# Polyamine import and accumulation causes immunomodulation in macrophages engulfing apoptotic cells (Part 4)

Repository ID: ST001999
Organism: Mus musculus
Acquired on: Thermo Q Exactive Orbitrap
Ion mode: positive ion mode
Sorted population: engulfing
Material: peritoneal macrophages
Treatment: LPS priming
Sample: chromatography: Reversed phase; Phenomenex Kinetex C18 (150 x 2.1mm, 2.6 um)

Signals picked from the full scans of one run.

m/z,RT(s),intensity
620.435,136,3.8e4
106.052,136,2.9e4
132.085,136,2.6e4
399.249,136,2.2e5
444.307,136,4.7e4
748.538,136,3.4e4
792.564,136,2.2e4
532.383,137,3.8e4
704.513,137,2.8e4
616.461,137,5.7e4
660.488,137,4.6e4
488.356,137,4.5e4
226.216,137,4.0e4
576.409,137,3.2e4
444.331,137,3.2e4
140.118,137,2.7e4
338.340,137,8.0e5
175.097,137,8.7e4
140.076,137,7.0e4
306.263,137,4.4e4
137.071,137,4.3e4
572.435,137,3.8e4
142.086,137,3.4e4
146.071,137,3.3e4
121.076,137,3.1e4
188.093,137,2.7e4
162.085,137,2.6e4
167.129,137,2.5e4
162.066,137,2.0e4
163.097,138,1.3e6
122.071,138,9.5e5
124.051,138,6.1e5
110.071,138,3.5e5
136.087,138,2.8e5
111.092,138,1.4e5
140.045,138,1.2e5
127.087,138,9.5e4
160.074,138,8.7e4
168.076,138,7.0e4
191.092,138,6.4e4
181.108,138,5.1e4
132.056,138,5.1e4
174.090,138,4.9e4
164.082,138,4.8e4
178.084,138,4.5e4
126.079,138,4.1e4
165.089,138,3.9e4
528.409,138,3.8e4
166.061,138,3.7e4
207.124,138,3.6e4
181.072,138,3.6e4
225.098,138,3.5e4
142.097,138,3.3e4
162.090,138,3.3e4
144.077,138,3.1e4
139.123,138,3.0e4
158.056,138,3.0e4
139.061,138,2.8e4
181.084,138,2.8e4
184.108,138,2.5e4
159.066,138,2.5e4
139.098,138,2.4e4
143.045,138,2.2e4
114.103,138,2.1e4
207.087,138,2.0e4
140.076,138,7.4e4
102.066,138,4.3e4
484.383,138,2.8e4
144.102,138,1.9e4
440.357,138,2.3e4
114.079,138,2.3e4
125.058,138,1.9e4
95.061,139,6.3e5
396.331,139,3.0e4
308.278,140,1.1e5
203.143,140,8.4e4
352.305,140,5.7e4
502.346,140,5.4e4
291.252,140,5.3e4
480.333,140,4.4e4
100.068,140,3.1e4
336.309,140,3.0e4
96.069,140,1.6e5
153.113,140,5.3e4
96.064,140,4.9e4
124.082,140,4.8e4
79.030,140,3.9e4
155.101,140,2.3e4
403.246,140,2.2e4
372.346,140,2.1e4
182.985,140,3.1e5
199.987,140,1.1e5
224.011,140,7.4e4
150.090,140,4.7e4
109.040,140,4.5e4
154.990,140,3.5e4
184.071,140,2.2e4
220.082,140,1.9e4
124.084,141,1.1e5
403.231,141,1.1e5
448.289,141,6.0e4
425.213,141,2.8e4
854.579,141,2.2e4
117.066,142,1.4e6
163.097,142,1.4e6
95.061,142,9.3e5
74.061,142,7.3e5
124.051,142,6.1e5
75.056,142,5.9e5
97.076,142,5.4e5
115.050,142,5.1e5
90.055,142,5.1e5
84.056,142,4.4e5
159.076,142,4.1e5
74.048,142,3.6e5
94.053,142,2.9e5
139.074,142,2.7e5
101.035,142,2.5e5
84.045,142,2.3e5
103.050,142,2.3e5
87.056,142,2.3e5
112.087,142,2.2e5
87.092,142,1.9e5
142.061,142,1.8e5
112.063,142,1.6e5
82.053,142,1.6e5
129.066,142,1.6e5
73.040,142,1.5e5
114.066,142,1.2e5
116.058,142,1.2e5
92.035,142,1.2e5
133.061,142,1.1e5
88.040,142,8.7e4
82.042,142,8.6e4
160.096,142,8.3e4
70.066,142,8.2e4
156.040,142,7.9e4
158.092,142,7.8e4
198.087,142,7.8e4
84.032,142,7.8e4
140.076,142,7.6e4
144.065,142,6.7e4
298.273,142,6.7e4
131.045,142,6.3e4
722.503,142,6.2e4
145.061,142,5.4e4
86.037,142,5.1e4
99.019,142,4.9e4
89.071,142,4.9e4
106.050,142,4.8e4
766.529,142,4.4e4
134.045,142,4.4e4
128.082,142,4.3e4
82.066,142,4.0e4
343.331,142,4.0e4
157.060,142,3.8e4
93.045,142,3.8e4
211.082,142,3.5e4
170.056,142,3.4e4
99.052,142,3.3e4
130.061,142,3.2e4
104.071,142,3.0e4
126.030,142,2.8e4
127.074,142,2.2e4
116.046,142,2.1e4
137.058,142,2.0e4
73.066,142,2.0e4
186.087,142,2.0e4
104.050,142,1.9e4
114.043,142,1.9e4
74.097,142,1.3e6
68.050,142,7.3e5
84.058,142,4.7e5
112.051,142,4.0e5
115.087,142,1.2e5
97.064,142,8.4e4
138.102,142,7.5e4
678.477,142,6.3e4
125.084,142,5.8e4
165.113,142,4.9e4
322.294,142,4.5e4
174.112,142,4.4e4
280.263,142,4.3e4
104.035,142,3.8e4
139.050,142,3.5e4
157.097,142,3.5e4
180.100,142,3.4e4
125.107,142,2.8e4
190.108,142,2.5e4
125.035,142,2.0e4
132.053,142,2.0e4
128.118,142,1.1e5
634.450,142,5.5e4
155.129,142,3.2e4
305.268,142,2.5e4
590.424,143,5.3e4
170.117,143,2.7e4
375.320,143,2.4e4
205.108,143,2.3e4
168.125,143,1.9e4
546.398,143,4.3e4
502.372,143,4.3e4
115.075,143,2.4e4
112.051,144,4.1e5
480.156,144,1.3e5
463.129,144,7.6e4
140.077,144,6.0e4
458.346,144,4.6e4
414.320,144,3.8e4
172.133,144,3.8e4
125.095,144,3.3e4
445.118,144,2.6e4
66.035,144,2.5e4
122.059,144,2.4e4
370.294,144,2.3e4
166.080,144,2.3e4
75.032,144,2.2e4
141.053,144,1.9e4
142.122,144,1.9e4
119.060,144,3.0e4
223.063,144,2.3e4
113.077,145,1.9e4
76.040,145,1.5e6
95.061,145,6.1e5
81.048,145,5.6e4
124.082,145,4.9e4
526.291,145,2.2e4
71.061,146,1.3e6
724.525,146,3.2e4
180.089,146,4.8e4
180.076,146,4.4e4
718.535,146,1.9e4
101.071,147,1.5e6
147.066,147,4.2e4
183.087,147,3.3e4
163.061,147,3.1e4
122.067,147,2.7e4
152.118,147,2.4e4
189.113,147,2.1e4
100.068,147,4.4e4
228.232,147,4.9e4
74.097,148,9.9e5
378.320,148,1.8e5
240.180,148,2.5e4
733.553,149,2.0e4
254.247,149,4.5e5
113.067,149,4.8e4
536.164,149,4.5e4
86.037,149,4.2e4
132.055,150,2.1e4
113.075,150,4.3e4
688.518,150,2.7e4
101.071,151,1.4e6
117.066,151,7.2e5
170.096,151,6.7e5
95.061,151,5.6e5
80.050,151,2.7e5
140.076,151,6.2e4
140.077,151,5.9e4
113.067,151,4.4e4
644.493,151,4.3e4
82.066,151,3.6e4
136.076,151,2.1e4
132.531,151,2.0e4
708.509,151,3.5e4
502.291,151,9.7e4
600.466,151,8.3e4
482.322,151,2.4e4
556.440,152,7.7e4
259.205,152,2.2e4
280.262,152,2.8e5
512.414,152,9.1e4
71.061,153,1.3e6
72.045,153,5.4e5
74.061,153,4.0e5
468.388,153,1.3e5
124.083,153,4.0e4
424.362,153,1.4e5
336.324,153,2.8e4
380.336,154,1.5e5
242.247,154,3.2e4
408.367,154,2.5e4
530.286,154,2.2e4
363.309,154,2.7e4
336.309,154,1.2e5
319.283,154,4.4e4
364.341,154,3.0e4
352.320,155,8.8e4
422.346,155,1.9e4
124.051,156,3.7e5
100.076,156,5.3e4
397.378,156,2.4e4
72.069,157,1.5e6
85.043,157,3.0e4
811.665,157,2.9e4
268.263,158,1.5e5
524.369,158,2.0e4
326.377,158,2.4e4
663.451,158,1.9e4
140.077,159,4.1e4
81.048,159,3.8e4
105.043,159,2.3e5
582.206,159,8.1e4
213.982,159,2.2e4
814.628,159,2.1e4
806.565,159,2.0e4
554.174,160,4.2e5
371.100,160,6.7e4
269.098,160,5.2e4
84.064,161,1.5e6
81.043,161,4.4e4
113.068,161,3.2e4
124.083,161,4.0e4
223.988,162,1.3e5
433.351,162,3.1e4
680.478,162,2.8e4
450.377,162,5.4e5
478.409,162,4.7e4
131.533,163,4.2e4
111.020,163,3.3e4
76.040,163,1.1e6
124.082,163,3.6e4
83.040,163,2.4e4
163.097,165,9.2e5
117.066,165,7.9e5
95.061,165,6.2e5
72.045,165,5.9e5
74.061,165,4.0e5
73.040,165,1.3e5
82.066,165,2.7e4
141.102,166,1.9e4
256.263,167,9.0e4
124.083,168,5.7e4
85.043,168,4.0e4
369.350,168,3.3e4
76.040,168,1.2e6
265.252,168,4.2e4
113.075,168,4.0e4
336.325,168,3.0e4
738.606,168,1.9e4
563.549,169,4.8e4
163.097,170,1.0e6
101.071,170,1.5e6
760.581,170,4.1e4
130.533,170,2.1e4
71.061,171,1.3e6
68.050,171,4.3e5
74.061,171,3.6e5
100.066,171,7.7e4
100.067,171,7.1e4
126.085,171,1.9e4
117.066,171,6.5e5
95.061,171,6.3e5
72.045,171,5.2e5
122.071,171,6.4e5
672.523,171,2.0e4
125.082,172,3.3e5
136.062,172,5.6e4
226.179,172,3.1e4
628.497,172,3.4e4
354.335,172,3.3e4
96.045,172,1.9e4
117.066,173,5.8e5
113.067,173,4.8e4
144.982,173,8.5e5
584.471,173,6.2e4
705.579,173,2.1e4
124.091,174,5.5e4
284.330,174,2.9e5
540.445,174,9.8e4
497.341,174,2.5e4
496.419,175,7.9e4
105.043,175,2.7e5
496.338,175,8.1e4
83.069,175,2.5e4
452.393,175,9.2e4
167.100,175,2.7e4
786.596,175,1.9e4
228.195,176,6.4e4
408.367,176,6.1e4
270.278,176,3.7e4
76.040,177,1.4e6
81.043,177,5.9e4
187.126,177,2.6e4
104.050,177,2.4e4
72.045,177,8.3e5
364.341,177,4.9e4
244.190,177,2.6e4
98.072,178,1.2e6
455.333,178,3.0e4
450.378,178,2.8e4
114.079,178,2.3e4
80.038,178,1.9e4
163.097,178,1.3e6
139.074,178,2.3e5
136.075,178,2.1e4
74.061,178,5.3e5
132.055,178,5.1e4
125.084,178,4.5e4
118.065,178,4.1e4
